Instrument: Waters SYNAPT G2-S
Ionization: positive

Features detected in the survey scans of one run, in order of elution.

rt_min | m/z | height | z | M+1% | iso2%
1.00 | 144.9276 | 4.6e2 | - | - | -
1.06 | 787.6058 | 8.5e2 | - | - | -
1.06 | 326.9656 | 6.6e2 | - | - | -
1.06 | 487.5097 | 6.1e2 | - | - | -
1.06 | 842.6735 | 5.7e2 | - | - | -
1.06 | 315.1782 | 4.8e2 | - | - | -
1.06 | 225.1970 | 4.3e2 | - | - | -
1.06 | 401.2071 | 3.3e2 | - | - | -
1.12 | 829.6699 | 1.0e3 | - | - | -
1.26 | 788.6069 | 2.0e3 | - | - | -
1.35 | 303.2315 | 6.4e3 | - | - | -
1.35 | 145.1016 | 3.8e3 | - | - | -
1.35 | 175.1483 | 3.7e3 | - | - | -
1.35 | 221.0829 | 3.3e3 | - | - | -
1.35 | 215.1795 | 2.7e3 | - | - | -
1.35 | 159.1171 | 2.5e3 | - | - | -
1.49 | 811.5198 | 5.2e3 | - | - | -
1.49 | 657.4857 | 3.8e3 | - | - | -
1.91 | 446.3230 | 5.1e3 | - | - | -
1.91 | 537.2996 | 3.4e3 | - | - | -
1.91 | 244.0913 | 2.9e3 | - | - | -
2.05 | 824.5445 | 3.8e3 | 1 | 67 | -
2.05 | 665.4415 | 2.0e3 | - | - | -
2.05 | 288.2892 | 1.7e3 | - | - | -
2.05 | 402.2905 | 1.4e3 | - | - | -
2.12 | 313.2352 | 2.5e3 | - | - | -
2.12 | 433.2550 | 2.4e3 | - | - | -
2.12 | 341.1835 | 2.0e3 | - | - | -
2.20 | 283.1747 | 6.4e3 | 1 | 18 | -
2.20 | 261.1307 | 4.3e3 | - | - | -
2.20 | 438.2373 | 3.2e3 | - | - | -
2.20 | 473.3054 | 3.0e3 | - | - | -
2.20 | 344.2271 | 2.0e3 | - | - | -
2.20 | 295.1942 | 1.8e3 | - | - | -
2.20 | 327.2278 | 1.6e3 | - | - | -
2.20 | 803.4788 | 1.4e3 | - | - | -
2.20 | 431.2755 | 1.4e3 | - | - | -
2.20 | 365.1856 | 1.3e3 | - | - | -
2.20 | 237.1350 | 1.3e3 | - | - | -
2.20 | 379.1429 | 1.2e3 | - | - | -
2.20 | 815.4997 | 1.2e3 | - | - | -
2.26 | 547.3316 | 6.2e3 | - | - | -
2.26 | 433.2824 | 6.1e3 | - | - | -
2.26 | 561.3572 | 3.6e3 | - | - | -
2.26 | 517.3312 | 3.2e3 | - | - | -
2.26 | 591.3564 | 2.4e3 | - | - | -
2.26 | 605.3858 | 2.2e3 | - | - | -
2.26 | 649.4094 | 1.9e3 | - | - | -
2.26 | 657.3641 | 1.4e3 | - | - | -
2.26 | 430.2427 | 1.2e3 | - | - | -
2.34 | 770.5115 | 3.2e3 | - | - | -
2.34 | 233.0784 | 2.9e3 | - | - | -
2.34 | 122.0243 | 2.9e3 | - | - | -
2.34 | 167.1176 | 1.3e3 | - | - | -
2.40 | 784.4898 | 5.6e3 | - | - | -
2.40 | 740.4621 | 5.3e3 | - | - | -
2.40 | 612.2945 | 4.1e3 | - | - | -
2.40 | 701.4025 | 2.3e3 | - | - | -
2.40 | 793.5718 | 1.6e3 | - | - | -
2.40 | 499.1521 | 1.3e3 | - | - | -
2.40 | 631.1109 | 1.1e3 | - | - | -
2.49 | 284.1138 | 3.7e3 | - | - | -
2.49 | 828.5082 | 2.6e3 | - | - | -
2.49 | 475.2670 | 2.5e3 | - | - | -
2.49 | 762.2156 | 2.2e3 | - | - | -
2.49 | 671.3180 | 1.3e3 | - | - | -
2.49 | 788.6190 | 1.1e3 | - | - | -
2.55 | 363.2165 | 5.4e3 | - | - | -
2.55 | 303.1083 | 4.0e3 | - | - | -
2.55 | 387.2135 | 2.2e3 | - | - | -
2.55 | 472.3415 | 2.1e3 | - | - | -
2.55 | 309.1892 | 1.7e3 | - | - | -
2.55 | 489.3152 | 1.7e3 | - | - | -
2.55 | 664.4552 | 1.4e3 | - | - | -
2.55 | 266.1617 | 1.3e3 | - | - | -
2.55 | 249.1343 | 1.2e3 | - | - | -
2.61 | 594.2081 | 6.4e3 | - | - | -
2.61 | 355.2630 | 4.5e3 | - | - | -
2.61 | 560.2609 | 4.0e3 | - | - | -
2.61 | 122.0716 | 2.7e3 | - | - | -
2.61 | 515.3138 | 2.7e3 | - | - | -
2.61 | 248.1506 | 2.4e3 | - | - | -
2.61 | 708.1241 | 2.3e3 | - | - | -
2.61 | 533.3389 | 1.9e3 | - | - | -
2.61 | 103.9560 | 1.7e3 | - | - | -
2.61 | 439.1914 | 1.2e3 | - | - | -
2.61 | 371.3264 | 8.9e2 | - | - | -
2.69 | 536.2633 | 6.6e3 | - | - | -
2.69 | 590.1933 | 6.3e3 | 1 | 35 | -
2.69 | 574.2195 | 6.2e3 | - | - | -
2.69 | 139.0983 | 3.9e3 | - | - | -
2.69 | 335.2364 | 3.4e3 | - | - | -
2.69 | 353.2467 | 1.5e3 | - | - | -
2.69 | 555.3514 | 1.5e3 | - | - | -
2.69 | 457.2711 | 1.1e3 | - | - | -
2.75 | 398.3247 | 4.2e3 | - | - | -
2.75 | 217.1047 | 3.6e3 | - | - | -
2.75 | 577.3670 | 2.1e3 | - | - | -
2.75 | 503.1065 | 1.5e3 | - | - | -
2.75 | 563.3166 | 1.4e3 | - | - | -
